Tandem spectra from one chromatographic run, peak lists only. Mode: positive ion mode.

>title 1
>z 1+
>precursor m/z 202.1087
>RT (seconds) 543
# m/z,intensity (%)
79.0295,4
93.0451,5
119.0603,3
120.0558,14
121.0634,4
134.0714,5
161.0821,100
162.0870,4
179.0926,6
188.0826,5
202.1089,13
END

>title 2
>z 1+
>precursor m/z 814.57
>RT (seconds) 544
# m/z,intensity (%)
435.2559,3
447.2176,4
448.2181,2
461.2335,9
462.2372,7
507.2779,8
508.2770,5
534.2628,24
535.2701,100
536.2734,52
537.2774,6
END

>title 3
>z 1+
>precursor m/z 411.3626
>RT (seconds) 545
# m/z,intensity (%)
57.0707,9
64.0599,10
67.0548,5
69.0705,9
71.0862,10
79.0549,6
81.0705,69
83.0861,10
85.1017,7
93.0705,5
95.0861,16
97.1014,6
107.0494,15
107.0859,9
109.1016,10
121.1016,6
123.1173,5
131.0857,4
135.1170,6
137.1326,5
138.0919,7
145.1014,5
147.1171,4
149.1329,5
157.1013,12
159.1173,6
393.3516,5
411.3625,100
END

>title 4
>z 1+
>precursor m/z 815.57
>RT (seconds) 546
# m/z,intensity (%)
435.2525,2
436.2572,2
447.2167,3
448.2196,5
461.2331,5
462.2369,8
463.2409,4
507.2820,5
508.2804,8
509.2831,3
534.2626,13
535.2689,69
536.2733,100
537.2765,30
538.2787,2
END

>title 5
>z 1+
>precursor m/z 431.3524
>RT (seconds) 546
# m/z,intensity (%)
57.0705,29
64.0338,7
69.0704,11
71.0860,22
81.0703,9
83.0859,9
85.1015,15
95.0857,10
97.1014,7
109.1012,6
137.0595,7
151.0752,31
161.0600,5
165.0544,15
165.0908,18
167.0700,100
168.0734,6
175.0751,6
177.0908,8
179.0702,9
179.1065,6
181.0856,6
189.0908,9
193.0857,14
203.1062,9
207.1012,14
217.1217,5
221.1173,5
END

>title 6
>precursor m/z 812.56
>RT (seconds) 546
# m/z,intensity (%)
447.2174,7
461.2326,14
462.2383,5
507.2751,8
533.2543,3
534.2621,35
535.2700,100
END

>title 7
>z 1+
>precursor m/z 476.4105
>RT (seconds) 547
# m/z,intensity (%)
55.0547,3
57.0706,15
67.0550,3
69.0704,7
71.0860,18
77.0074,3
81.0704,14
83.0861,13
85.1016,15
95.0860,6
97.1018,4
109.1017,6
111.1172,5
151.0755,20
165.0551,7
165.0907,8
167.0703,100
175.1123,3
177.0901,4
179.0703,7
185.9881,3
189.0903,6
189.1268,4
193.0863,7
207.1017,5
221.1170,5
243.1027,3
418.9119,3
END

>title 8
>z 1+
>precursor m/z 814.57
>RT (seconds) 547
# m/z,intensity (%)
435.2535,3
447.2175,5
448.2194,2
461.2330,9
462.2371,6
507.2771,9
508.2798,4
534.2625,26
535.2700,100
536.2736,51
537.2764,6
END

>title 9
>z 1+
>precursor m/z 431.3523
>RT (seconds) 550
# m/z,intensity (%)
55.0550,5
57.0706,34
64.0358,10
69.0705,11
71.0861,28
81.0704,10
83.0861,10
85.1017,14
95.0859,11
97.1016,5
109.1014,5
137.0600,7
151.0754,36
161.0600,6
165.0546,17
165.0909,15
167.0703,100
168.0737,7
175.0752,4
177.0911,8
179.0701,10
179.1062,8
181.0852,5
189.0912,12
193.0861,14
203.1064,7
207.1015,15
217.1227,5
END

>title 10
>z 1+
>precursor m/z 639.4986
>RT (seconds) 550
# m/z,intensity (%)
81.0704,12
93.0701,11
95.0860,25
105.0702,14
107.0859,12
109.1015,19
119.0858,20
121.1014,100
123.1169,9
131.0854,9
133.1012,9
135.1170,10
145.1009,12
147.1170,10
157.1005,10
159.1167,12
161.1324,24
173.1327,36
175.1476,17
185.1330,12
187.1480,14
189.1640,10
203.1427,14
213.1636,12
215.1793,9
227.1793,9
237.1639,22
239.1791,11
END

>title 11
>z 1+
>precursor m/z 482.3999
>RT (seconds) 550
# m/z,intensity (%)
69.0704,7
81.0703,9
83.0861,5
89.0601,17
95.0859,12
99.0444,7
107.0855,8
109.1015,13
119.0858,6
121.1013,11
123.1170,6
133.0861,5
133.1010,11
135.1169,7
147.1167,9
159.1168,10
161.1326,7
173.1329,9
175.1484,6
187.1483,6
229.1949,54
230.1976,5
231.2103,7
243.2105,14
423.3270,9
439.8438,5
465.3723,11
482.3991,100
END

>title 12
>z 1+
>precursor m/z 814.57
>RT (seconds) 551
# m/z,intensity (%)
435.2551,2
447.2166,5
461.2334,9
462.2369,7
507.2772,8
508.2791,4
534.2626,26
535.2699,100
536.2737,52
537.2772,6
END

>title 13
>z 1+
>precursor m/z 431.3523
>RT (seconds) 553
# m/z,intensity (%)
57.0706,34
69.0704,14
71.0861,29
81.0703,9
83.0861,9
85.1017,16
95.0858,12
97.1015,7
109.1010,9
137.0596,7
151.0753,34
164.0832,7
165.0540,13
165.0910,43
166.0619,5
166.0939,13
167.0701,100
168.0736,5
175.0753,6
177.0911,7
179.0703,7
179.1072,8
189.0908,9
193.0857,13
203.1065,8
207.1016,11
221.1163,5
311.2936,9
END

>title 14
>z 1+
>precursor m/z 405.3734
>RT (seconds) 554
# m/z,intensity (%)
57.0706,29
67.0549,4
69.0704,4
71.0861,29
83.0861,5
85.1016,21
93.0702,50
95.0859,46
109.1013,4
111.0807,40
121.1012,5
127.0755,11
139.0752,100
140.0792,4
153.0911,50
157.0858,4
167.1064,32
181.1223,33
195.1373,29
209.1537,16
223.1695,14
237.1846,5
251.2014,9
265.2159,5
279.2331,4
293.2477,4
307.2632,4
405.3724,34
END

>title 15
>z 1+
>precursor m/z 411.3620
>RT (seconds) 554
# m/z,intensity (%)
57.0706,9
67.0548,4
69.0705,8
71.0861,10
79.0546,5
81.0704,72
83.0859,5
85.1016,7
93.0703,8
95.0859,14
97.1015,6
107.0494,14
107.0860,6
109.1013,10
111.1170,3
121.1009,5
123.1168,4
135.1168,9
145.1011,6
147.1168,5
149.1325,4
157.1010,13
159.1169,4
163.1483,9
175.1120,3
177.1638,3
393.3504,5
411.3621,100
END

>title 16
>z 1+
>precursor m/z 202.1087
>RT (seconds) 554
# m/z,intensity (%)
68.0500,3
79.0294,5
93.0453,4
119.0605,3
120.0558,14
121.0639,4
134.0711,4
161.0820,100
162.0868,5
179.0927,6
202.1090,12
END

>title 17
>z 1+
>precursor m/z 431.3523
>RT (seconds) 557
# m/z,intensity (%)
55.0548,5
57.0706,31
69.0704,13
71.0861,24
81.0703,11
83.0859,11
85.1016,13
95.0858,10
97.1012,8
109.1014,4
151.0753,31
161.0605,3
164.0829,8
165.0545,17
165.0908,39
166.0945,10
167.0702,100
175.0756,4
177.0906,9
179.0700,4
189.0904,8
193.0860,12
203.1063,8
207.1011,11
217.1232,3
221.1174,3
311.2938,9
312.2966,3
END

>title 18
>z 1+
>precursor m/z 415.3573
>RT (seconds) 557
# m/z,intensity (%)
57.0705,12
65.9422,2
69.0705,5
71.0861,10
81.0703,5
85.1016,5
95.0858,6
97.1013,3
135.0807,6
149.0960,9
150.0673,4
151.0752,100
152.0798,4
163.0753,5
165.0908,3
177.0908,24
187.1104,3
191.1067,21
205.1223,11
END

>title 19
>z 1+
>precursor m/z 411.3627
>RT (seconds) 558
# m/z,intensity (%)
57.0706,11
62.0606,6
69.0705,15
71.0862,11
81.0703,67
83.0859,13
85.1015,5
93.0701,8
95.0859,24
97.1015,9
107.0494,10
107.0859,13
109.1014,23
111.1169,5
121.1012,10
123.1170,11
135.1168,13
137.1327,9
145.1010,5
147.1167,5
149.1322,25
157.1013,9
159.1166,6
163.1480,100
164.1517,6
177.1639,8
191.1788,10
411.3617,89
END

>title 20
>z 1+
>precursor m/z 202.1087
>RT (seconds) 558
# m/z,intensity (%)
68.0499,2
79.0295,4
93.0451,4
95.0610,2
119.0600,3
120.0556,14
121.0632,4
134.0714,4
161.0820,100
162.0857,7
179.0924,5
202.1098,8
END

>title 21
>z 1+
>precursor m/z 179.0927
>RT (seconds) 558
# m/z,intensity (%)
56.0138,25
68.0500,7
81.0702,2
95.0608,29
96.0561,5
97.0399,17
97.0762,3
110.0714,6
120.0556,7
136.0867,9
137.0821,100
138.1024,8
161.0820,3
162.1018,3
179.0932,16
END

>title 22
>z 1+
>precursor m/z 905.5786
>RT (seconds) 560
# m/z,intensity (%)
63.9888,4
69.0704,2
97.1015,2
493.2228,8
494.2258,5
495.2357,3
507.2399,6
526.2571,2
535.2333,4
538.2529,2
549.2499,2
553.2440,5
554.2492,2
565.2433,2
566.2488,5
567.2603,93
568.2637,19
595.2550,19
596.2581,5
609.2723,3
626.2740,29
627.2807,100
628.2842,22
END

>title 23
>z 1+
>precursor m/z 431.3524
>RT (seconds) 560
# m/z,intensity (%)
55.0549,7
57.0706,33
69.0705,17
71.0861,24
81.0703,10
83.0861,13
85.1017,14
95.0860,11
97.1017,9
109.1012,6
111.1171,5
137.0599,7
151.0754,30
165.0548,14
165.0911,18
167.0702,100
168.0738,7
175.0749,6
177.0907,7
179.0706,8
179.1068,7
181.0857,6
189.0915,10
193.0860,12
203.1062,8
207.1014,13
217.1225,4
311.2936,5
END

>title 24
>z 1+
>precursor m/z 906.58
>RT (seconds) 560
# m/z,intensity (%)
64.0576,3
493.2236,8
494.2274,6
495.2359,4
507.2396,6
508.2422,3
526.2587,3
535.2335,4
536.2385,2
553.2438,3
554.2482,3
566.2504,3
567.2604,90
568.2634,50
569.2667,6
595.2555,17
596.2581,12
597.2650,2
609.2686,3
626.2736,23
627.2807,100
628.2844,56
629.2874,7
END

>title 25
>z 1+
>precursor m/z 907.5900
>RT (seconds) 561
# m/z,intensity (%)
69.0702,2
493.2221,4
494.2286,8
495.2346,5
496.2412,3
507.2385,4
508.2450,6
526.2558,2
527.2588,2
536.2396,4
553.2485,2
554.2457,3
555.2534,2
567.2607,49
568.2640,89
569.2671,28
570.2722,2
595.2566,10
596.2587,19
597.2638,8
610.2748,3
626.2740,12
627.2803,67
628.2847,100
629.2878,34
630.2900,4
END

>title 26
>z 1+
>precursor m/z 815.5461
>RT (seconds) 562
# m/z,intensity (%)
57.0705,4
69.0703,4
311.2940,2
449.1966,5
463.2121,36
464.2158,10
475.2102,43
476.2155,11
477.2243,3
519.2393,69
520.2422,16
535.2750,8
536.2394,45
537.2491,100
538.2538,17
END

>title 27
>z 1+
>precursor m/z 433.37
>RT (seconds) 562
# m/z,intensity (%)
55.0549,12
57.0706,49
58.0739,6
69.0704,35
71.0861,33
72.0893,7
81.0702,6
83.0860,27
85.1016,18
95.0860,10
97.1014,23
109.1012,6
111.1171,15
124.0520,9
137.0597,9
151.0752,41
152.0788,13
165.0547,8
165.0903,9
166.0620,15
167.0702,100
168.0737,33
169.0751,6
177.0912,11
189.0903,5
191.1066,5
194.0891,6
207.1013,8
END

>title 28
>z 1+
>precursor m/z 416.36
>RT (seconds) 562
# m/z,intensity (%)
57.0706,3
69.0704,2
71.0862,3
95.0859,2
135.0805,3
150.0676,19
151.0754,100
152.0790,10
164.0831,3
177.0910,14
178.0948,2
191.1067,22
192.1103,3
205.1224,5
416.3647,6
END

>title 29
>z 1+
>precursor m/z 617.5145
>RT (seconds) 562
# m/z,intensity (%)
55.0549,21
57.0706,19
67.0549,58
69.0706,49
71.0862,14
79.0549,21
81.0704,93
83.0862,42
91.0547,13
93.0703,31
95.0860,100
97.1018,29
105.0702,20
107.0859,35
109.1016,60
119.0859,18
121.1013,43
123.1170,27
131.0860,14
133.1013,17
135.1165,33
145.1015,19
147.1168,16
149.1326,20
159.1171,13
161.1326,16
163.1481,13
173.1326,15
END

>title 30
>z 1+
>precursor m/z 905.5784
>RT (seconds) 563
# m/z,intensity (%)
69.0705,2
81.0705,2
83.0860,2
101.0713,2
493.2213,8
494.2246,5
504.2482,3
507.2382,6
526.2585,3
535.2304,3
538.2562,3
539.2618,4
549.2495,2
553.2428,3
565.2435,3
566.2500,5
567.2603,95
568.2639,21
595.2554,21
596.2609,5
609.2678,3
626.2736,28
627.2809,100
628.2850,17
END

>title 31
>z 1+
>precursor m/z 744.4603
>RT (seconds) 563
# m/z,intensity (%)
167.0702,29
175.0753,33
188.0830,10
189.0908,8
199.0753,32
202.0990,8
215.1066,27
216.1137,19
281.1164,12
297.1117,8
308.1037,14
309.1119,65
310.1160,23
311.1264,17
321.1125,11
323.1268,7
325.1069,53
326.1122,21
327.1223,45
328.1266,15
339.1214,7
340.1304,100
341.1372,96
342.1424,33
353.1379,29
354.1411,8
381.1696,21
382.1732,7
END

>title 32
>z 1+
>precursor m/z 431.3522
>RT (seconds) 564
# m/z,intensity (%)
55.0549,6
57.0706,32
69.0705,15
71.0862,26
81.0704,7
83.0861,10
85.1018,15
95.0860,12
97.1017,8
109.1014,6
137.0598,8
151.0755,33
161.0597,5
165.0551,15
165.0910,23
167.0703,100
168.0740,5
175.0752,6
177.0911,7
179.0705,10
179.1069,5
189.0909,7
193.0859,15
203.1071,9
207.1016,15
217.1237,6
221.1173,6
311.2952,6
END

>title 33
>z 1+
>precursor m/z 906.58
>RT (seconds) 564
# m/z,intensity (%)
69.0705,4
81.0703,2
83.0860,2
95.0859,2
101.0713,4
493.2244,9
494.2289,6
495.2372,4
507.2415,8
508.2431,4
526.2538,4
535.2325,5
539.2539,4
553.2395,3
566.2493,4
567.2609,95
568.2642,54
569.2665,6
595.2562,22
596.2594,12
609.2681,5
626.2736,26
627.2809,100
628.2846,58
629.2881,8
END

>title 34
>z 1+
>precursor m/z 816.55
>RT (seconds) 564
# m/z,intensity (%)
57.0707,2
64.0535,15
69.0704,7
71.0861,4
74.0969,2
83.0861,4
449.1971,5
463.2129,35
464.2155,18
465.2232,6
475.2114,33
476.2150,24
477.2242,5
519.2397,59
520.2429,38
536.2417,34
537.2493,100
538.2525,63
538.3344,2
539.2549,5
END

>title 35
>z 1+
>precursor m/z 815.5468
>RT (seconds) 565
# m/z,intensity (%)
57.0704,4
69.0704,5
81.0702,3
83.0860,3
97.1015,4
449.1969,4
463.2119,35
464.2170,9
475.2108,44
476.2146,11
477.2246,3
491.2397,3
519.2388,68
520.2432,12
535.2515,4
536.2401,44
537.2492,100
538.2524,19
END

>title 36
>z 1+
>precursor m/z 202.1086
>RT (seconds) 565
# m/z,intensity (%)
68.0501,2
79.0295,4
93.0450,4
95.0605,2
119.0605,3
120.0557,15
121.0640,4
134.0714,3
161.0820,100
162.0862,5
175.0978,3
179.0925,6
202.1088,10
END

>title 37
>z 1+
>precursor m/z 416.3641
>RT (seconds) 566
# m/z,intensity (%)
57.0705,3
71.0861,3
122.0727,2
150.0674,24
151.0753,100
152.0806,11
164.0828,3
177.0909,10
178.0944,2
191.1065,26
192.1094,3
205.1222,4
416.3642,8
END

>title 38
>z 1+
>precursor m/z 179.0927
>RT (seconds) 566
# m/z,intensity (%)
56.0138,27
68.0502,4
81.0704,2
93.0702,3
95.0608,26
96.0558,5
97.0402,18
97.0764,5
110.0713,7
111.0794,3
111.0918,2
120.0556,5
121.0760,2
122.0713,2
136.0868,12
137.0821,100
138.0858,3
138.1029,9
161.0818,3
162.1024,5
179.0930,18
END

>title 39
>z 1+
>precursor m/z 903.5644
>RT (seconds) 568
# m/z,intensity (%)
451.2119,6
465.2285,13
466.2363,9
477.2705,6
492.2145,5
493.2620,16
494.2661,10
503.2445,67
504.2483,15
520.2462,5
521.2554,38
522.2596,9
523.2336,6
534.2621,5
537.2504,83
538.2574,100
539.2617,18
547.2343,20
548.2389,8
565.2451,69
566.2490,16
579.2616,6
581.2767,9
593.2764,6
594.2792,6
606.2484,6
607.2557,13
625.2659,9
END

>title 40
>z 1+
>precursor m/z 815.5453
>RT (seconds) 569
# m/z,intensity (%)
57.0704,3
69.0703,5
81.0703,3
83.0859,3
95.0858,2
97.1015,3
109.1011,2
311.2942,3
449.1920,5
463.2123,35
464.2160,8
465.2265,2
475.2104,39
476.2136,10
477.2256,3
491.2461,3
519.2390,64
520.2405,13
535.2629,4
536.2394,39
537.2491,100
538.2522,16
END

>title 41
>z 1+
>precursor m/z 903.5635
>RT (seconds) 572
# m/z,intensity (%)
64.0126,6
69.0704,5
451.2126,7
465.2289,10
466.2363,10
477.2713,6
491.2029,6
492.2158,7
493.2617,17
494.2672,10
503.2443,77
504.2480,17
520.2484,5
521.2552,45
522.2595,10
523.2330,7
537.2499,78
538.2569,100
539.2609,19
547.2338,24
548.2396,8
565.2446,74
566.2485,19
579.2610,5
581.2763,10
606.2483,7
607.2541,14
625.2649,9
END

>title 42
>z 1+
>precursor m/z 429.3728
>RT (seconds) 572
# m/z,intensity (%)
55.0549,3
57.0706,20
69.0706,6
71.0861,15
81.0704,7
83.0860,5
85.1016,7
95.0860,7
97.1016,3
109.1015,5
139.0757,3
149.0960,11
159.1168,3
163.1118,17
164.0832,5
165.0910,100
166.0941,5
173.1327,3
175.1115,6
177.0911,12
177.1272,3
187.1120,3
191.1068,12
201.1271,4
205.1226,12
219.1376,7
311.2935,6
END

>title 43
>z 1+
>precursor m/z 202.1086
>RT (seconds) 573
# m/z,intensity (%)
63.9514,3
63.9551,7
68.0500,2
79.0296,5
93.0452,4
95.0605,2
119.0604,3
120.0558,18
121.0633,4
134.0711,3
145.1011,2
147.1164,2
161.0820,100
162.0874,5
179.0922,6
202.1086,15
END

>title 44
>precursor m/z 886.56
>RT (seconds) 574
# m/z,intensity (%)
69.0706,4
459.2168,7
475.2102,10
477.2237,4
484.2255,3
485.2339,22
486.2025,5
501.2283,4
502.2388,4
503.2446,38
504.2536,3
513.2296,5
515.2447,33
521.2604,13
531.2396,100
535.2269,3
536.2402,4
541.2226,9
547.2339,16
548.2413,13
549.2501,26
550.2594,4
559.2344,49
579.2617,4
591.2606,34
607.2571,6
608.2617,5
609.2711,14
END

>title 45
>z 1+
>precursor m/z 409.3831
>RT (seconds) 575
# m/z,intensity (%)
55.0549,15
57.0705,17
65.9430,6
67.0548,8
69.0704,29
81.0703,100
83.0859,72
93.0702,12
95.0858,73
97.1016,14
105.0699,6
107.0493,12
107.0857,20
109.1013,30
119.0857,8
121.1010,17
123.1168,23
133.1009,6
135.1166,17
137.1324,56
138.1355,5
147.1169,7
149.1321,16
161.1321,7
163.1480,8
173.1324,6
189.1640,8
203.1786,6
END

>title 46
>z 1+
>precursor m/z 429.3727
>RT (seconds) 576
# m/z,intensity (%)
57.0705,17
69.0704,4
71.0860,13
81.0703,5
83.0861,2
85.1016,7
95.0858,6
97.1013,2
109.1013,3
137.0960,2
139.0750,2
149.0959,10
159.1163,2
163.1116,15
164.0829,11
165.0908,100
166.0941,6
175.1117,6
177.0908,12
177.1264,2
187.1115,3
189.1273,2
191.1063,12
201.1272,3
205.1220,13
219.1377,5
233.1535,2
END

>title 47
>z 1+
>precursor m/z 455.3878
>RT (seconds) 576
# m/z,intensity (%)
55.0548,15
69.0706,30
81.0704,39
83.0860,31
93.0702,16
95.0860,100
97.1016,63
107.0859,37
109.1015,100
115.0758,11
119.0858,18
121.1014,48
123.1171,40
125.0962,25
133.1012,27
135.1170,40
137.1327,22
147.1172,26
149.1326,28
157.1227,19
161.1326,25
163.1482,19
175.1480,17
189.1639,22
203.1791,17
205.1954,13
217.1955,13
245.2264,16
END

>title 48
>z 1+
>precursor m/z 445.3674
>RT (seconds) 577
# m/z,intensity (%)
55.0549,33
57.0707,85
69.0705,100
71.0861,67
81.0705,44
83.0861,56
85.1017,38
93.0703,12
95.0858,56
97.1017,46
107.0858,14
109.1016,26
111.1171,29
121.1012,14
123.1169,13
135.1171,14
137.0597,76
139.0756,70
149.0961,11
151.0755,50
165.0545,13
165.0912,39
177.0916,24
179.0700,11
189.1277,12
193.1224,12
207.1376,11
417.3701,13
END

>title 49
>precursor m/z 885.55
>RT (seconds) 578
# m/z,intensity (%)
69.0704,3
81.0702,4
95.0858,4
459.2175,12
460.2272,6
461.2327,3
503.2404,3
519.2411,5
520.2448,3
532.2449,3
533.2548,100
534.2581,24
547.2344,7
579.2584,3
592.2678,37
593.2752,98
594.2784,21
END

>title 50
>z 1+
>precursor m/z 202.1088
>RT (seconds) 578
# m/z,intensity (%)
79.0295,4
93.0452,5
95.0606,3
119.0603,3
120.0557,13
121.0635,4
134.0710,4
159.1161,2
161.0820,100
162.0863,6
175.0972,2
179.0927,6
202.1086,15
END

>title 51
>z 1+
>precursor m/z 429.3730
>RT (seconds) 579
# m/z,intensity (%)
57.0706,15
69.0705,4
71.0862,11
81.0703,4
83.0862,3
85.1018,7
95.0860,5
97.1015,2
109.1015,3
139.0754,2
149.0961,9
159.1167,2
163.1117,14
164.0831,12
165.0910,100
166.0943,5
175.1118,6
177.0910,11
187.1114,3
189.1276,3
191.1066,11
201.1270,3
205.1223,13
219.1377,4
233.1535,2
311.2943,2
END

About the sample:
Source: Euphorbiaceae
Acquired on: Q-Exactive Plus
Preparation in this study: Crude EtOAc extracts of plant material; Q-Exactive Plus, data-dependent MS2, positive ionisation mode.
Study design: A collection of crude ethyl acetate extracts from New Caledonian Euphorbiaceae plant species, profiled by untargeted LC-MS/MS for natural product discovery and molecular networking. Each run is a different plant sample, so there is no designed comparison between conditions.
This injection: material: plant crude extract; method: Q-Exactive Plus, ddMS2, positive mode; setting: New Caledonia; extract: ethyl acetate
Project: New Caledonian Euphorbiaceae part1
